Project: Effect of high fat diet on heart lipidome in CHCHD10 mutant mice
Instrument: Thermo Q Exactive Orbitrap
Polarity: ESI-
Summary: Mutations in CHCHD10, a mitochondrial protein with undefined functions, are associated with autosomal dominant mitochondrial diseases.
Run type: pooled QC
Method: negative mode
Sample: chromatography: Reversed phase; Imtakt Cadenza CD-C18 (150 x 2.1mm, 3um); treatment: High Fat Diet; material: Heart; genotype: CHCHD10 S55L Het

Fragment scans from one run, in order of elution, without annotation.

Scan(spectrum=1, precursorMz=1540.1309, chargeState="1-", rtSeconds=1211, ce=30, mzs=[71.0622, 84.3882, 88.0208, 150.2081, 196.0374, 281.2490, 291.8241, 303.2326, 1324.6821, 1508.7699], intensities=[203, 209, 211, 242, 202, 1000, 234, 331, 274, 279])

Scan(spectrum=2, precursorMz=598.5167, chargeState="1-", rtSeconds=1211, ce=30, mzs=[61.9881], intensities=[1000])

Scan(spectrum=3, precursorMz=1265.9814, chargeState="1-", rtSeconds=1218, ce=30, mzs=[65.0659, 152.9605, 198.0287, 231.1186, 718.4679, 1156.3250], intensities=[626, 869, 793, 722, 938, 1000])

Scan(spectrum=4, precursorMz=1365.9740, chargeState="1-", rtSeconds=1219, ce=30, mzs=[108.0831, 290.8031, 461.0418, 1322.6918], intensities=[927, 788, 894, 1000])

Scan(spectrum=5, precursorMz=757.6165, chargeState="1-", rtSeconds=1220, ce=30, mzs=[70.0742, 78.9590, 86.0363, 112.1122, 149.9560, 168.0429, 245.0034, 442.4387, 757.6182], intensities=[172, 828, 218, 227, 207, 986, 235, 225, 1000])

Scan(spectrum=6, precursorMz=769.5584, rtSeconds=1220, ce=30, mzs=[140.0117, 196.0376, 279.2330, 283.2639, 284.2688, 305.2469, 306.2511, 307.2646, 311.2961, 769.5479], intensities=[96, 51, 1000, 437, 51, 167, 135, 972, 376, 38])

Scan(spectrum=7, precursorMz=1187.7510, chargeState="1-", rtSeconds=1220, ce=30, mzs=[78.9590, 96.9696, 152.9958, 279.2329, 281.2482, 415.2266, 433.2357, 697.4813], intensities=[352, 51, 1000, 526, 258, 57, 135, 56])

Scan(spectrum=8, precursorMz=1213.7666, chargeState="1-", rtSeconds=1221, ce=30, mzs=[78.9589, 96.9695, 152.9957, 279.2329, 281.2484, 307.2649, 415.2260, 433.2352], intensities=[297, 46, 1000, 545, 47, 161, 52, 89])

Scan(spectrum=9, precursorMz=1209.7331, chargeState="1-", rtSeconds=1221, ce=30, mzs=[152.9958, 279.2327, 281.2482, 334.7835, 593.8265, 617.1643], intensities=[997, 1000, 581, 156, 147, 180])

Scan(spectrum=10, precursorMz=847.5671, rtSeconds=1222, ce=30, mzs=[78.9590, 281.2484, 282.2524, 295.2649, 296.2679, 297.2804, 331.2643, 332.2682, 779.5793, 787.6124], intensities=[296, 937, 458, 360, 207, 236, 1000, 750, 433, 363])

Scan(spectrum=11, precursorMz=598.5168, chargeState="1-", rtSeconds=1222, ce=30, mzs=[61.9881], intensities=[1000])

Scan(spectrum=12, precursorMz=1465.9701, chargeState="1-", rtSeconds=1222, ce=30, mzs=[116.9890, 164.0080, 265.7034, 439.6634, 441.3703, 674.8605, 951.6016], intensities=[992, 850, 816, 776, 752, 1000, 914])

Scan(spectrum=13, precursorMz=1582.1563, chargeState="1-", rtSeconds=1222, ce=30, mzs=[91.8044, 91.8097, 283.2433, 327.2352, 331.2632, 332.2711, 603.6457, 778.5812, 802.5717, 1312.7489], intensities=[218, 474, 174, 247, 1000, 202, 164, 189, 186, 181])

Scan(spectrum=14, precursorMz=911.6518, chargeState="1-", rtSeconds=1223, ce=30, mzs=[50.8968, 112.9856, 123.9143, 160.9215, 275.1948, 359.2977, 651.1508, 875.3245], intensities=[86, 1000, 90, 108, 82, 158, 100, 112])

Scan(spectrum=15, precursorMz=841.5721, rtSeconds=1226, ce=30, mzs=[254.1425, 254.1697, 331.2645, 464.3149, 665.7138, 778.5692, 817.5223], intensities=[70, 74, 1000, 135, 86, 414, 75])

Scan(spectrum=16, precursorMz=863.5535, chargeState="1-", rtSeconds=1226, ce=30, mzs=[61.9880, 78.9589, 236.8687, 297.1547, 331.2646, 332.2678, 642.4210, 778.5692, 855.4459, 863.5608], intensities=[592, 115, 105, 108, 1000, 141, 106, 130, 114, 135])

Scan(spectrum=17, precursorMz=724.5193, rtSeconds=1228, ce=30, mzs=[115.9207, 158.9756], intensities=[1000, 374])

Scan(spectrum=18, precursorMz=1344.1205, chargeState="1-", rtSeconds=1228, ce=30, mzs=[304.0111, 331.2645, 332.2662, 464.3151, 778.5689, 779.5732, 948.2859, 1061.1796, 1119.9285, 1149.7872], intensities=[47, 1000, 303, 70, 209, 205, 54, 60, 60, 53])

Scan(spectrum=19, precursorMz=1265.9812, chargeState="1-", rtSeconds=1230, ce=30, mzs=[103.0746, 147.0235, 278.1061, 746.9459, 912.2007], intensities=[785, 820, 814, 892, 1000])

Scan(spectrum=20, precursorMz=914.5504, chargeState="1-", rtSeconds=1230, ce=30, mzs=[112.9854, 238.2559, 331.2637, 400.9123, 427.2108, 475.7479, 778.5646], intensities=[249, 134, 1000, 140, 172, 148, 284])

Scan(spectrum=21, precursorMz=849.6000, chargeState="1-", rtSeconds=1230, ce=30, mzs=[61.9880, 78.9590, 168.0433, 331.2646, 332.2696, 411.1865, 625.0677, 701.5143, 781.5844, 789.6476], intensities=[1000, 257, 120, 236, 222, 76, 87, 78, 114, 80])

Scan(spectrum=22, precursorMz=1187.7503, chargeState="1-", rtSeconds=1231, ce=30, mzs=[78.9589, 152.9958, 171.0057, 279.2330, 281.2487, 415.2237, 433.2351, 559.3867, 697.4833, 934.3721], intensities=[361, 1000, 31, 531, 136, 45, 63, 32, 32, 34])

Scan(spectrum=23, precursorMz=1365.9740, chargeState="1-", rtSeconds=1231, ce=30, mzs=[219.2043, 286.1762, 797.1229, 1001.9585, 1339.4352], intensities=[597, 619, 688, 1000, 792])

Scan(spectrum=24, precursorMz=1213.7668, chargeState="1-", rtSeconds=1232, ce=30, mzs=[78.9590, 152.9958, 279.2332, 305.2500, 307.2643, 396.9593, 415.2205, 433.2351, 514.4687, 650.7421], intensities=[337, 1000, 558, 35, 197, 38, 34, 160, 38, 43])

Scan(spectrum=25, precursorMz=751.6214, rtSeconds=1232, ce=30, mzs=[78.9588, 115.9208, 140.0122, 158.9752, 168.0662, 186.0772, 303.2326, 304.2360, 305.2473, 331.2657], intensities=[59, 173, 44, 59, 50, 1000, 317, 288, 54, 51])

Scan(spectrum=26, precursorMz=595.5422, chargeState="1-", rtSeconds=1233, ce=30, mzs=[56.7606, 64.5099, 67.5740, 91.8084, 118.8235], intensities=[745, 746, 740, 1000, 962])

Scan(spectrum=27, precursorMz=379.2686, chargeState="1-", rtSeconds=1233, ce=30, mzs=[50.7518, 54.1086, 58.2085, 73.8050, 82.1456, 83.5353, 84.4021, 311.1686, 333.2634], intensities=[164, 172, 183, 158, 220, 184, 180, 1000, 237])

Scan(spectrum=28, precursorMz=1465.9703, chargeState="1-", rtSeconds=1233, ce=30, mzs=[182.1448, 293.1850, 390.0421, 590.1783, 621.1915, 727.1754, 845.8419, 949.3733, 962.1404], intensities=[817, 861, 801, 786, 868, 779, 865, 1000, 871])

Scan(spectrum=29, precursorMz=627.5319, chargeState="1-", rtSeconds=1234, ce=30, mzs=[61.9880], intensities=[1000])

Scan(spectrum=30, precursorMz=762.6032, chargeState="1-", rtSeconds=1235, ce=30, mzs=[191.9192, 255.2329, 281.2498, 337.9626, 702.5762], intensities=[33, 1000, 33, 33, 148])

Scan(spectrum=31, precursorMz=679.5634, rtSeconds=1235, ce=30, mzs=[61.9880, 68.9956, 112.9856, 178.0132], intensities=[1000, 289, 842, 33])

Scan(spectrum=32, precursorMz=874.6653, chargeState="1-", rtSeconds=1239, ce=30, mzs=[61.9881, 78.9589, 168.0433, 797.6511], intensities=[1000, 95, 110, 93])

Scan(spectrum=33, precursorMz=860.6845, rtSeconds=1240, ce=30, mzs=[78.9590, 168.0430, 255.2328, 281.2486, 283.2643, 309.2800, 310.2833, 337.3124, 800.6263], intensities=[137, 143, 73, 65, 360, 1000, 35, 48, 235])

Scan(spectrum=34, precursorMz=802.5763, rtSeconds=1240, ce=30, mzs=[78.9588, 115.9207, 140.0123, 279.2330, 283.2435, 327.2341, 474.3402, 492.3420, 612.5029, 802.5695], intensities=[411, 205, 187, 533, 460, 1000, 143, 476, 174, 579])

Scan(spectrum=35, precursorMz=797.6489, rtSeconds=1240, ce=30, mzs=[78.9590, 168.0430, 281.2503, 282.2529, 283.2644, 284.2677, 309.2807, 333.2798, 334.2837, 729.5541], intensities=[1000, 859, 511, 419, 417, 269, 127, 583, 645, 120])

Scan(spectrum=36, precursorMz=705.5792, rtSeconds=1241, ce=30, mzs=[61.9881, 68.9956, 112.9857, 113.9888, 255.2325, 256.2358, 347.3945, 677.8799], intensities=[1000, 359, 925, 42, 48, 35, 36, 31])

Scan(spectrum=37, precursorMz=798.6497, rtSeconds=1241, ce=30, mzs=[78.9591, 168.0430, 187.9588, 193.1133, 281.2499, 283.2575, 334.2827, 500.0575, 525.4551, 794.1193], intensities=[1000, 836, 89, 83, 102, 108, 145, 96, 99, 101])

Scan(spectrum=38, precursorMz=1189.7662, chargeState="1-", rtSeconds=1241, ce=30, mzs=[78.9590, 152.9959, 171.0068, 279.2332, 281.2487, 435.2499], intensities=[256, 1000, 36, 330, 269, 66])

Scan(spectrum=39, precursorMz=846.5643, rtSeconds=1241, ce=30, mzs=[78.9589, 168.0437, 196.0373, 216.0914, 259.2434, 281.2464, 303.2330, 331.2650, 492.3433, 778.5765], intensities=[207, 94, 39, 36, 45, 44, 1000, 43, 130, 321])

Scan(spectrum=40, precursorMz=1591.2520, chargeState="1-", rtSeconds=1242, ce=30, mzs=[91.8076, 259.2431, 303.2336, 331.2645, 464.3014, 492.3485, 588.2414, 593.2890, 639.1053, 778.5710], intensities=[293, 90, 1000, 86, 80, 94, 79, 81, 79, 271])

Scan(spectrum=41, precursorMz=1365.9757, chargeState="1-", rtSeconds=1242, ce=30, mzs=[58.9598, 83.9704, 363.0489, 523.1936, 882.5394, 954.2163, 964.6488], intensities=[694, 722, 798, 894, 864, 833, 1000])

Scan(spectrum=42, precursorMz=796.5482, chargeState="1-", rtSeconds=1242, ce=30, mzs=[78.9592, 140.0120, 196.0380, 281.2485, 283.2641, 305.2480, 309.2799, 333.2797, 464.3108, 728.5587], intensities=[42, 40, 46, 1000, 385, 56, 111, 724, 46, 202])

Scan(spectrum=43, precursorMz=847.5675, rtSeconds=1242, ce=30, mzs=[78.9590, 168.0431, 303.2323, 304.2361, 779.5723, 797.5140, 797.6547], intensities=[760, 1000, 171, 115, 101, 31, 871])

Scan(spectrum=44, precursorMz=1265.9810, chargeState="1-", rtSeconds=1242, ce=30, mzs=[54.9556, 65.9223, 104.9079, 124.1591, 174.1576, 373.4341, 858.7319], intensities=[554, 598, 646, 731, 685, 706, 1000])

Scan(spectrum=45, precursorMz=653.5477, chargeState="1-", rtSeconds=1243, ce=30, mzs=[61.9881], intensities=[1000])

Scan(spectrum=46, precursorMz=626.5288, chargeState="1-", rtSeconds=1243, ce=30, mzs=[51.0547, 52.0689, 61.9880, 90.0527, 117.0799, 119.8777], intensities=[329, 465, 1000, 419, 386, 423])

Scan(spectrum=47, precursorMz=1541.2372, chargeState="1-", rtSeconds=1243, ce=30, mzs=[281.2484, 282.2515, 283.2626, 309.2789, 728.5521, 729.5539, 861.4128, 1032.6804, 1148.4720, 1250.7139], intensities=[1000, 259, 90, 71, 120, 89, 78, 76, 76, 74])

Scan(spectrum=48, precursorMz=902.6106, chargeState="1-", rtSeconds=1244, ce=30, mzs=[51.0716, 112.9858, 114.8490, 193.7670, 205.7772, 311.1686, 354.7000, 562.5744, 719.2227, 773.8071], intensities=[88, 1000, 91, 100, 105, 172, 96, 120, 125, 110])

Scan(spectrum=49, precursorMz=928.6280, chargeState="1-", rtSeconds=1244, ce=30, mzs=[103.8979, 112.9857, 113.9884, 194.9223, 344.6676], intensities=[68, 1000, 80, 73, 67])

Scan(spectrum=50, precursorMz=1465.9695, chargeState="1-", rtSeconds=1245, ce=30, mzs=[65.9034, 85.8712, 208.1156, 721.6646, 882.1448, 1318.5804, 1420.6455], intensities=[672, 805, 887, 937, 929, 1000, 997])

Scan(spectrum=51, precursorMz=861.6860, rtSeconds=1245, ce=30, mzs=[78.9590, 168.0430, 281.2486, 282.2521, 283.2645, 284.2682, 309.2800, 310.2834, 311.2957, 801.6228], intensities=[183, 182, 529, 293, 346, 232, 1000, 627, 177, 454])

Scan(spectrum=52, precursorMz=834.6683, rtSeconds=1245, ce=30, mzs=[78.9590, 168.0430, 255.2334, 283.2642, 284.2676, 311.2959, 773.6493, 774.6051], intensities=[116, 100, 77, 1000, 32, 57, 31, 176])

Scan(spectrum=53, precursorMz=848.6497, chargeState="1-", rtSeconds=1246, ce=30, mzs=[61.9881, 78.9590, 168.0430, 331.2665, 771.6375, 798.6605], intensities=[1000, 311, 304, 45, 135, 233])

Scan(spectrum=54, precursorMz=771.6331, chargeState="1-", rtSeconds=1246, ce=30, mzs=[57.0404, 78.9590, 146.9169, 150.0654, 168.0429, 195.9015, 562.7783, 771.6395], intensities=[39, 1000, 50, 40, 828, 44, 55, 819])

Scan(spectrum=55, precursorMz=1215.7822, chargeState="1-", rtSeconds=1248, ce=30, mzs=[78.9590, 82.0355, 141.1326, 152.9957, 231.9638, 279.2335, 307.2649, 439.2510, 516.5497, 685.0095], intensities=[227, 60, 57, 1000, 57, 360, 81, 61, 56, 65])

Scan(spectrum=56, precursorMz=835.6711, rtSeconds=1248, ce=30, mzs=[78.9590, 168.0430, 169.0481, 255.2335, 256.2366, 283.2643, 284.2678, 774.6356, 775.6139], intensities=[173, 147, 41, 65, 50, 1000, 566, 62, 272])

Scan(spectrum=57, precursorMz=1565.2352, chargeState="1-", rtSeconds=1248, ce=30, mzs=[67.7707, 91.4985, 91.8079, 92.8262, 145.4170, 211.0118, 303.2323, 669.5697, 669.7053, 870.3908], intensities=[112, 115, 1000, 147, 121, 127, 574, 128, 142, 140])

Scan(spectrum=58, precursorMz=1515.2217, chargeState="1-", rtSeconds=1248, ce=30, mzs=[79.0846, 91.8083, 193.9504, 281.2484, 283.2646, 365.1721, 728.5525, 733.5369, 1144.6776, 1358.8027], intensities=[76, 184, 86, 1000, 77, 87, 298, 87, 86, 84])

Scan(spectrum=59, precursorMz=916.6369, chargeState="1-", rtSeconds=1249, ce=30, mzs=[51.0781, 61.9881, 78.9589, 129.9755, 168.0431, 548.3387, 654.9435, 772.6295], intensities=[52, 1000, 159, 462, 119, 73, 70, 147])

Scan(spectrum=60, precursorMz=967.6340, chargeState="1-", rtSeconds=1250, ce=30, mzs=[53.0132, 86.0177, 112.9855, 120.9622, 165.1247, 180.9734, 431.3537, 531.8107, 771.6425, 900.5444], intensities=[45, 52, 1000, 58, 61, 69, 57, 79, 67, 60])

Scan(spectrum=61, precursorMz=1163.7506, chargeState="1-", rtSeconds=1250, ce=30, mzs=[78.9586, 85.0244, 150.8044, 152.9955, 255.2319, 281.2484, 375.1281, 767.7793, 789.3518], intensities=[138, 93, 103, 1000, 108, 156, 110, 108, 131])

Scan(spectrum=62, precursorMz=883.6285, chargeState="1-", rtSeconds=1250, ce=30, mzs=[78.9591, 96.9600, 96.9695, 168.0429, 258.0197, 332.3898, 823.6612, 877.7405], intensities=[904, 308, 1000, 956, 132, 135, 801, 138])

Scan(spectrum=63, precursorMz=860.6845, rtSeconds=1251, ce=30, mzs=[78.9590, 168.0431, 169.0479, 281.2486, 283.2638, 309.2800, 311.2953, 799.6597, 800.6394, 801.6213], intensities=[363, 345, 55, 1000, 323, 898, 303, 75, 444, 75])

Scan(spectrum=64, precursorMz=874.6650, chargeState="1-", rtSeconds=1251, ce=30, mzs=[61.9880, 78.9588, 168.0431, 600.5767, 674.2479, 797.6442], intensities=[1000, 110, 60, 32, 42, 115])

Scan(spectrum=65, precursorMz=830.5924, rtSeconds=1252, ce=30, mzs=[78.9590, 168.0431, 279.2329, 283.2644, 771.6389], intensities=[654, 766, 113, 48, 1000])

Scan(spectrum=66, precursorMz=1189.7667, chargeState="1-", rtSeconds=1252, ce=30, mzs=[78.9590, 96.9696, 152.9958, 279.2334, 281.2489, 415.2244, 435.2512, 1022.3093], intensities=[309, 33, 1000, 286, 319, 41, 78, 30])

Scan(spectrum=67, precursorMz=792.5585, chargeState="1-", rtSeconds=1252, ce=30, mzs=[52.9383, 140.0117, 283.2643, 329.2477, 331.2650, 386.8237, 686.3396, 792.5473], intensities=[68, 85, 1000, 634, 755, 90, 109, 191])

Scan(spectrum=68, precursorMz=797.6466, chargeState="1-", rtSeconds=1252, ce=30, mzs=[78.9588, 83.0744, 98.0357, 168.0429, 281.2491, 282.2505, 361.1102, 757.7339, 797.6435], intensities=[922, 163, 135, 1000, 754, 244, 169, 183, 744])

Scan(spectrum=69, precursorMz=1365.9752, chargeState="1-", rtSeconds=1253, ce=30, mzs=[78.9533, 89.9199, 203.8506, 311.7091], intensities=[980, 942, 1000, 980])

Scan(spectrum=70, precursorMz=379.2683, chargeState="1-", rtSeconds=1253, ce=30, mzs=[89.9439, 135.8264, 148.9846, 258.9838, 311.1701, 333.2616, 372.2986], intensities=[464, 557, 597, 635, 1000, 612, 610])

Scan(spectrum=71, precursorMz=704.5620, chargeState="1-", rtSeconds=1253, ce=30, mzs=[68.9955, 112.9858, 255.2329, 255.2590, 283.2643, 704.5572], intensities=[48, 153, 1000, 40, 54, 134])

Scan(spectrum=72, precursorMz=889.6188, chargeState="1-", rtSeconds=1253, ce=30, mzs=[59.0888, 102.9572, 134.8685, 198.8041, 294.0085, 309.8478, 312.1571, 543.8519, 709.8516, 859.6797], intensities=[101, 1000, 128, 161, 189, 152, 126, 144, 169, 153])

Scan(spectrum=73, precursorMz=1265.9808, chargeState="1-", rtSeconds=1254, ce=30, mzs=[155.8512, 278.9557, 287.7530, 343.6941, 376.3317, 751.0095, 815.1120, 863.2468], intensities=[841, 911, 720, 856, 804, 925, 906, 1000])

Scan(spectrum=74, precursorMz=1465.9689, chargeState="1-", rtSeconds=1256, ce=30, mzs=[218.8184, 266.1343, 275.7365, 775.5302, 839.7625, 1177.3544, 1187.9124], intensities=[856, 701, 702, 1000, 846, 927, 855])

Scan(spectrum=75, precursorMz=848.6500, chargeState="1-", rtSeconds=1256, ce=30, mzs=[61.9881, 78.9589, 168.0430, 303.2333, 771.6392, 798.6613], intensities=[1000, 162, 161, 66, 135, 84])

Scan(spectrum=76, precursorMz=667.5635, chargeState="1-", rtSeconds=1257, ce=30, mzs=[61.9881, 77.0160, 121.8533, 143.8846, 165.9654, 173.9942], intensities=[1000, 30, 36, 32, 37, 33])

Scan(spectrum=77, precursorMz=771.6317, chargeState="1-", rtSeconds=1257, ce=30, mzs=[78.9591, 80.1081, 92.9651, 168.0428, 282.7008, 307.2659, 309.2804, 520.0848, 771.6302], intensities=[1000, 86, 81, 737, 85, 107, 493, 92, 567])

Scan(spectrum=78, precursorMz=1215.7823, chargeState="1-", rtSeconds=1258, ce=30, mzs=[78.9590, 130.1409, 152.9957, 177.8438, 279.2332, 281.2477, 306.1364, 307.2637, 599.2139, 1146.1104], intensities=[302, 47, 1000, 52, 366, 88, 56, 81, 54, 72])

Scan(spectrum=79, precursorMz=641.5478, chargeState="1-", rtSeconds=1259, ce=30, mzs=[61.9880], intensities=[1000])

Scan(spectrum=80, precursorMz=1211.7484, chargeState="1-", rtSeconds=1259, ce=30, mzs=[80.0750, 81.8756, 118.9190, 120.9183, 152.9960, 216.8287, 279.2332, 467.3054, 537.5644], intensities=[111, 94, 104, 111, 1000, 129, 241, 108, 110])

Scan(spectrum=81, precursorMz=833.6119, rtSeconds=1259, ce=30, mzs=[78.9590, 168.0431, 169.0468, 170.0478, 281.2485, 282.2520, 283.2652, 284.2676, 772.6433, 773.6480], intensities=[1000, 890, 144, 55, 277, 157, 130, 56, 431, 951])

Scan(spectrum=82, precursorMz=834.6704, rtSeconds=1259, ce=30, mzs=[78.9590, 80.9633, 168.0429, 169.0464, 281.2473, 282.2512, 283.2639, 284.2689, 773.6400, 774.6438], intensities=[475, 44, 449, 53, 55, 145, 1000, 48, 132, 342])

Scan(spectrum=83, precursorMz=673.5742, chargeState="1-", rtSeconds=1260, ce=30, mzs=[61.9881, 74.3753, 91.8076, 97.6878, 126.8146, 131.8127, 178.3534, 217.0636], intensities=[1000, 36, 243, 44, 35, 35, 36, 39])

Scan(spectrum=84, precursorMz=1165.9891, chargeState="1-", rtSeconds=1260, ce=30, mzs=[59.0915, 64.4367, 74.3113, 75.1011, 82.3845, 91.8082, 126.6968, 378.1599], intensities=[810, 876, 866, 910, 827, 1000, 934, 960])

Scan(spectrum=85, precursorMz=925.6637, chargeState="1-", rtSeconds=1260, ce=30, mzs=[61.9879, 78.9586, 112.9857, 168.0424, 300.6704, 307.3564, 494.5950, 546.3123, 712.0190, 797.6500], intensities=[38, 34, 1000, 56, 32, 36, 38, 32, 36, 173])

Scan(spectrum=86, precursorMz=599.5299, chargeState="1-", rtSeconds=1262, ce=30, mzs=[61.9880, 143.8550, 151.1882, 167.8212, 303.8260, 418.1544, 438.1704], intensities=[1000, 187, 253, 205, 234, 264, 228])

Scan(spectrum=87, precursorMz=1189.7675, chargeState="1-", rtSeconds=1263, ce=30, mzs=[78.9589, 152.9958, 279.2334, 281.2479, 283.2646, 433.2353], intensities=[302, 1000, 285, 155, 292, 102])

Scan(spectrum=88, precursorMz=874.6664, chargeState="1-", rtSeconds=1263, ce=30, mzs=[61.9881, 78.9587, 168.0434, 234.9801, 253.1291, 374.8294, 412.3413, 768.9697, 788.8819, 863.6595], intensities=[1000, 148, 41, 41, 46, 43, 46, 40, 47, 52])

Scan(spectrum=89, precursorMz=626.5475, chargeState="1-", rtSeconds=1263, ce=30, mzs=[61.9881], intensities=[1000])

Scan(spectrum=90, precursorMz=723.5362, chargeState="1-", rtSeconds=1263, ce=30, mzs=[115.9207, 158.9755], intensities=[1000, 403])

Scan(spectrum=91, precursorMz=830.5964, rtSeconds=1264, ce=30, mzs=[78.9590, 168.0432, 279.2326, 281.2507, 283.2646, 309.2790, 329.2499, 511.8708, 770.5701, 771.6385], intensities=[580, 854, 1000, 74, 784, 114, 101, 62, 277, 980])

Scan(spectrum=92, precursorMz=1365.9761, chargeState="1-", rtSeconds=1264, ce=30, mzs=[145.1581, 230.9814, 374.4356, 554.0940, 873.0049, 1088.0532], intensities=[731, 827, 796, 808, 901, 1000])

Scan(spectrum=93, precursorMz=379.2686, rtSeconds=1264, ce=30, mzs=[71.0542, 105.8897, 126.0380, 167.0433, 311.1673], intensities=[95, 106, 108, 108, 1000])

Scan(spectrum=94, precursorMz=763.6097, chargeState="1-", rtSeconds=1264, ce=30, mzs=[125.0972, 126.9773, 187.0978, 230.7325, 255.2332, 281.2480, 322.9185, 333.1923, 404.7521, 499.3637], intensities=[1000, 61, 99, 54, 276, 279, 57, 55, 56, 77])

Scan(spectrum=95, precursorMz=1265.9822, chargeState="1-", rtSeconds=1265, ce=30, mzs=[55.9889, 57.0347, 75.0811, 83.9698, 237.8319, 320.3423, 369.1983], intensities=[736, 683, 815, 854, 865, 919, 1000])

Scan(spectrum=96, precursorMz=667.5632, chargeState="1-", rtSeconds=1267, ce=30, mzs=[61.9881], intensities=[1000])

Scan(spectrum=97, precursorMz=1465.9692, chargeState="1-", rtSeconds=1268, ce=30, mzs=[53.0834, 63.9025, 144.9908, 166.8916, 286.6860], intensities=[868, 862, 903, 1000, 885])

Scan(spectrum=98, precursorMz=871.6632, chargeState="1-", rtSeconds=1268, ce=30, mzs=[61.9881, 75.9267, 78.9590, 168.0433, 811.6677], intensities=[1000, 35, 596, 488, 503])

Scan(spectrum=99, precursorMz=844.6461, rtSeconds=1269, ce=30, mzs=[76.8778, 78.9589, 152.9959, 168.0429, 281.2472, 339.3266, 348.9669, 475.3215, 757.5687, 785.6482], intensities=[77, 745, 352, 596, 217, 1000, 103, 115, 204, 341])

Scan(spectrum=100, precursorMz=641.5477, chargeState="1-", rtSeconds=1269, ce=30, mzs=[61.9881], intensities=[1000])
